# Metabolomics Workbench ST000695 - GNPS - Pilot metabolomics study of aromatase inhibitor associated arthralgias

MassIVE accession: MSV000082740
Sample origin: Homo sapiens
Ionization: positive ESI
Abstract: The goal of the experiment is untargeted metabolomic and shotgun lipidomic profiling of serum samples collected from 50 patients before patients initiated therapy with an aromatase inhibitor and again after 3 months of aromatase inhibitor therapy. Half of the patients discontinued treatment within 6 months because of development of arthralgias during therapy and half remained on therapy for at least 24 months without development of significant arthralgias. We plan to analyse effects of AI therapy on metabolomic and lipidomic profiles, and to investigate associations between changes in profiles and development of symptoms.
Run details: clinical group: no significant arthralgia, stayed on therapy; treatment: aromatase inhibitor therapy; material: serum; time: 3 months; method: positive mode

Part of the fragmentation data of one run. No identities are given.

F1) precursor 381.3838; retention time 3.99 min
98.9771 14
116.9693 3
155.0901 7
172.9421 11
172.9476 23
216.9341 12
233.0007 17
275.0118 14
278.9649 14
299.2425 19
321.2015 20
328.2357 30
336.3000 10
363.2964 5
381.3874 100

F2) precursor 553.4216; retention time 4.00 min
59.0626 44
195.0291 7
517.4598 12
536.4847 100

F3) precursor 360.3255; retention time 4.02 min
77.0403 1
85.0293 1
105.0351 11
105.0699 10
122.0956 5
122.1043 1
127.0401 2
145.0504 2
163.0752 55
214.9540 5
315.2247 1
342.2515 2
343.0964 4
343.1525 7
343.1651 3
343.2542 3
360.3241 100

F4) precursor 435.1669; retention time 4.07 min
59.0617 9
116.9654 9
117.0136 8
165.0295 28
183.0394 23
183.0532 11
184.0700 24
195.0360 37
229.0024 38
314.9863 42
361.1303 6
374.9373 10
375.0002 43
379.1107 26
417.3672 13
418.1573 7
418.2367 10
435.1684 100

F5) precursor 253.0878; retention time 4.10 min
59.0632 33
88.9372 7
114.9537 3
116.9687 84
134.9808 6
152.9880 3
195.0361 100

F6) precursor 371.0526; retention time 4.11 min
59.0636 77
116.9691 48
134.9795 4
195.0348 100
195.0481 20
232.9829 36
250.9908 5
292.9952 17
295.0074 22
310.9728 17
328.9919 10
329.0120 41
355.0745 18
371.0519 96

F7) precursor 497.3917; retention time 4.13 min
59.0638 34
184.0726 61
195.0333 8
283.1743 54
462.3989 35
497.3989 100

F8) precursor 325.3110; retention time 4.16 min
57.0724 5
59.0575 30
71.0861 5
87.0420 18
97.1173 12
180.1785 25
208.1712 100
237.2237 10
265.0019 21
280.0935 53
280.1079 53
290.1992 11
307.2887 22
308.2679 88
325.3102 28

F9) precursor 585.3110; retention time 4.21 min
116.9683 11
134.9832 3
195.0359 100
585.3064 19

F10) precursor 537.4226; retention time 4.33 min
59.0624 42
59.0750 31
147.0635 10
195.0327 100
195.0468 34
281.0562 68
342.0246 15
417.2818 50
463.3660 70
477.1825 18
477.3135 35
504.1054 61
537.4212 88

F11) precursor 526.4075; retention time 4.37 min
89.0597 2
133.0648 8
133.0839 3
177.0906 72
327.1847 28
509.3926 4
526.4146 100

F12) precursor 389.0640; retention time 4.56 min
116.9678 25
134.9783 4
195.0353 100
371.0527 21
389.0602 7

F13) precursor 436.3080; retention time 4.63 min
71.0873 2
149.0255 7
209.1129 2
293.1898 3
338.3440 3
374.2721 14
376.2590 2
376.2934 54
380.2857 2
392.2793 5
394.2734 3
394.2987 21
394.3224 2
419.1535 2
419.1684 3
419.3160 5
419.3447 6
436.3119 100

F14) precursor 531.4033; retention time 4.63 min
153.1012 6
165.0902 100
219.0989 22
265.1050 99
513.3900 17

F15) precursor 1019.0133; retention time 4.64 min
344.3492 100
681.6829 77
681.7316 5

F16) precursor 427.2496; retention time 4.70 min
164.9866 6
178.9988 16
180.9825 4
192.9902 3
194.9965 16
196.9785 2
197.0057 1
210.9919 2
247.0605 5
261.0782 6
324.3212 3
347.1559 2
408.8991 5
410.2730 2
427.2480 100

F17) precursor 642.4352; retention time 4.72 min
105.0722 3
119.0874 18
239.2360 11
367.2811 4
385.2929 35
487.3417 30
491.3343 2
505.3494 73
519.3266 2
621.3160 2
625.3505 3
625.4084 100
642.4360 45

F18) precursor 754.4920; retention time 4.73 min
59.0633 6
338.3431 13
415.8299 4
417.1580 100
698.1879 10
727.2172 3
754.4958 23

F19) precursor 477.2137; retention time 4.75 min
57.0732 2
159.0788 2
213.1626 3
215.1420 8
223.0519 12
243.1750 3
271.2042 16
279.1139 21
305.0346 11
335.1768 43
361.0960 30
417.1580 100
477.2144 4

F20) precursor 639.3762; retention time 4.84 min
223.0519 6
224.0552 4
271.2056 5
272.2091 6
279.1145 8
280.1180 6
335.1772 8
336.1808 10
453.1218 9
454.1256 11
509.1835 22
510.1868 30
565.2468 11
566.2487 38
620.3144 3
621.3085 13
622.3099 100
623.9438 4

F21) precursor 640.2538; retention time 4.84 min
223.0514 3
224.0549 2
272.2090 2
279.1140 3
280.1177 3
335.1768 2
336.1802 4
337.1833 2
454.1252 5
455.1272 5
509.1826 3
510.1883 17
511.1905 24
566.2507 8
567.2535 23
622.3124 16
623.3140 100

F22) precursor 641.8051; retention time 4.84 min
455.1293 3
456.1316 3
510.1858 3
511.1914 12
512.1912 15
567.2557 5
568.2569 13
623.3168 3
624.3185 100

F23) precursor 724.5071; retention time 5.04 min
100.1130 3
625.4096 2
667.1942 3
683.2295 100
724.5103 59

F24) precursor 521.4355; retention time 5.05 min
59.0639 37
184.0770 8
195.0382 32
417.1396 12
417.1635 23
521.4373 100

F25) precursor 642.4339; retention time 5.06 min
105.0714 11
385.2902 6
505.3494 10
519.3288 3
621.3105 2
625.3229 3
625.4087 100
642.4354 49

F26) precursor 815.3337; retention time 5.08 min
116.9668 6
163.1123 2
195.0359 79
219.1742 13
658.3770 3
686.3791 6
798.5109 5
815.3345 100

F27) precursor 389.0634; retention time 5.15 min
116.9675 22
134.9776 4
195.0353 100
329.0069 2
371.0543 19
389.0615 8

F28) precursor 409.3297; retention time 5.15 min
71.0909 6
149.0235 23
150.0251 28
151.0725 14
165.0947 33
191.1087 7
195.0415 4
219.1390 11
237.1505 12
249.1388 12
251.1846 20
321.2432 14
350.9795 10
373.3197 20
391.3189 10
392.2815 5
392.2953 30
409.3297 100

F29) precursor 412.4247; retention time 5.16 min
59.0627 100
87.0480 4
115.0740 6
148.8898 12
149.0273 7
217.0141 12
218.0267 9
232.9804 5
293.0054 48
310.9778 5
311.0106 4
395.2401 16
395.2849 8
395.3551 8
395.3979 44
412.4249 88

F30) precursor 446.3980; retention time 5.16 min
140.0789 3
164.1071 4
165.0929 3
190.1255 2
203.1245 2
411.3490 2
428.3885 100
429.3766 11
446.3918 68
